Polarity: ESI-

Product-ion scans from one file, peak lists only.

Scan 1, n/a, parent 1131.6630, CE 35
Ion m/z | Abund
528.310 | 100
529.313 | 12
588.331 | 100
589.334 | 14
1071.641 | 17
1072.645 | 6

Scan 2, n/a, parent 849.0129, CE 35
Ion m/z | Abund
656.984 | 100
657.987 | 12

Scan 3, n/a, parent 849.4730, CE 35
Ion m/z | Abund
507.293 | 22
720.429 | 100
721.432 | 21

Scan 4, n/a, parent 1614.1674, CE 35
Ion m/z | Abund
744.553 | 71
745.557 | 25
771.637 | 5
794.568 | 100
795.572 | 38
804.574 | 70
805.577 | 31
854.589 | 96
855.592 | 45
1554.145 | 54
1555.149 | 71

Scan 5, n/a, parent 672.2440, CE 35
Ion m/z | Abund
283.142 | 12
380.158 | 4
397.184 | 21
494.200 | 4
588.206 | 8
609.226 | 9
619.722 | 5
628.726 | 4
648.232 | 8
648.733 | 5
654.232 | 4
654.730 | 4
657.238 | 6
663.237 | 100
663.738 | 53
664.239 | 12

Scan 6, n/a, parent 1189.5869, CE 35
Ion m/z | Abund
673.231 | 10
837.459 | 7
837.962 | 7
852.466 | 20
852.967 | 20
853.469 | 9
1029.031 | 14
1029.534 | 18
1030.035 | 7
1044.037 | 92
1044.538 | 100
1045.039 | 48
1045.541 | 12
1057.044 | 11
1057.546 | 13
1148.679 | 14
1149.682 | 8
1175.079 | 6

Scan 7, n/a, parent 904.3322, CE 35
Ion m/z | Abund
673.210 | 14
886.320 | 100
887.323 | 28

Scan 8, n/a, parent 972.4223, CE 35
Ion m/z | Abund
831.875 | 11
832.375 | 11
832.877 | 7
841.383 | 5
880.874 | 16
881.376 | 17
881.878 | 8
889.880 | 20
890.381 | 17
890.882 | 8
925.426 | 11
946.398 | 5
954.409 | 76
954.909 | 100
955.409 | 57
955.909 | 17
963.413 | 14
963.915 | 6

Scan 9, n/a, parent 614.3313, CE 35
Ion m/z | Abund
483.236 | 5
554.309 | 100
555.312 | 18

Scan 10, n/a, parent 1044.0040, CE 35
Ion m/z | Abund
926.941 | 10
927.443 | 13
956.443 | 9
956.943 | 10
990.970 | 18
991.471 | 20
991.973 | 11
999.975 | 36
1000.477 | 42
1000.978 | 20
1006.984 | 11
1007.484 | 13
1012.983 | 32
1013.485 | 33
1013.986 | 15
1021.988 | 100
1022.489 | 95
1022.990 | 44

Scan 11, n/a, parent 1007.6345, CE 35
Ion m/z | Abund
448.306 | 100
449.309 | 13
544.304 | 24

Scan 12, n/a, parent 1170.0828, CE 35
Ion m/z | Abund
920.368 | 100
921.371 | 47
922.373 | 11
1060.624 | 4
1146.070 | 67
1146.571 | 93
1147.073 | 54
1147.574 | 19
1152.070 | 15
1152.570 | 22
1153.070 | 15
1153.568 | 5
1155.575 | 5

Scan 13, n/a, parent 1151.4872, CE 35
Ion m/z | Abund
802.337 | 5
828.352 | 5
846.363 | 27
847.366 | 5
872.376 | 6
890.389 | 31
891.391 | 5
947.410 | 8
1045.423 | 4
1071.438 | 11
1089.447 | 46
1090.447 | 14
1107.458 | 59
1108.460 | 12
1115.462 | 23
1116.454 | 9
1133.473 | 100
1134.472 | 21

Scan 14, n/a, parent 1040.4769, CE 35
Ion m/z | Abund
576.250 | 13
1005.439 | 40
1006.442 | 16
1022.465 | 100
1023.466 | 36

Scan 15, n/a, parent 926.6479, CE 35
Ion m/z | Abund
480.309 | 100
481.312 | 15
867.573 | 6

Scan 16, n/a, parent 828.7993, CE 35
Ion m/z | Abund
690.757 | 4
758.800 | 10
759.301 | 8
770.805 | 13
771.307 | 10
771.807 | 4
779.810 | 100
780.312 | 73
780.813 | 24

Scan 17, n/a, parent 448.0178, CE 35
Ion m/z | Abund
390.058 | 100
391.061 | 17

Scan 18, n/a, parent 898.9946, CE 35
Ion m/z | Abund
602.954 | 5
706.965 | 100
707.966 | 12

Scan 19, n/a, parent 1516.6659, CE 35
Ion m/z | Abund
903.468 | 4
965.447 | 6
983.457 | 24
984.459 | 9
1295.565 | 5
1342.553 | 19
1343.557 | 9
1360.563 | 19
1361.566 | 7
1438.623 | 6
1456.630 | 5
1462.632 | 6
1463.625 | 5
1480.644 | 43
1481.643 | 27
1498.654 | 100
1499.655 | 46

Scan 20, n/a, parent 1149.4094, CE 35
Ion m/z | Abund
788.287 | 5
886.289 | 4
903.312 | 13
904.313 | 5
920.339 | 4
1000.328 | 24
1001.331 | 9
1113.389 | 9
1114.375 | 9
1131.398 | 100
1132.399 | 39

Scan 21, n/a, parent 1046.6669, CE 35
Ion m/z | Abund
742.538 | 100
743.541 | 28
987.593 | 9

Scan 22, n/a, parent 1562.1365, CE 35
Ion m/z | Abund
718.537 | 70
719.542 | 15
741.591 | 6
748.526 | 10
749.531 | 6
768.553 | 100
769.557 | 25
778.560 | 76
779.564 | 21
828.574 | 98
829.578 | 32
1502.113 | 66
1503.116 | 48

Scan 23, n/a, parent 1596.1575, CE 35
Ion m/z | Abund
752.558 | 68
753.562 | 61
754.568 | 9
768.553 | 88
769.556 | 74
770.562 | 16
812.580 | 65
813.583 | 66
814.588 | 14
828.574 | 78
829.576 | 75
830.582 | 18
1537.138 | 100
1538.142 | 57
1562.139 | 6

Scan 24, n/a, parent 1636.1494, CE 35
Ion m/z | Abund
768.553 | 68
769.556 | 27
771.637 | 13
790.535 | 11
791.542 | 15
792.552 | 98
793.557 | 26
794.565 | 8
797.652 | 8
828.574 | 70
829.577 | 37
830.582 | 9
851.564 | 16
852.573 | 94
853.576 | 32
854.585 | 8
1576.127 | 100
1577.130 | 67

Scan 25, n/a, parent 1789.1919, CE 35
Ion m/z | Abund
538.314 | 67
539.318 | 18
742.538 | 100
743.542 | 46
802.559 | 83
803.562 | 45
971.610 | 6
1031.638 | 6
1235.853 | 29
1236.858 | 32
1295.880 | 30
1296.881 | 35
1297.884 | 4

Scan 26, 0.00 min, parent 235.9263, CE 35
Ion m/z | Abund
101.941 | 44
145.931 | 100
191.919 | 5

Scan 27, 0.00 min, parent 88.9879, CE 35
Ion m/z | Abund
60.993 | 100

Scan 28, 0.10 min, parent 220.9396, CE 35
Ion m/z | Abund
148.955 | 100

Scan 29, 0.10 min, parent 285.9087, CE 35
Ion m/z | Abund
127.870 | 6
218.982 | 7
239.903 | 100
240.903 | 6
241.818 | 5
249.934 | 6
257.913 | 15

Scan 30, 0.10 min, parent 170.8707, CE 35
Ion m/z | Abund
126.881 | 100
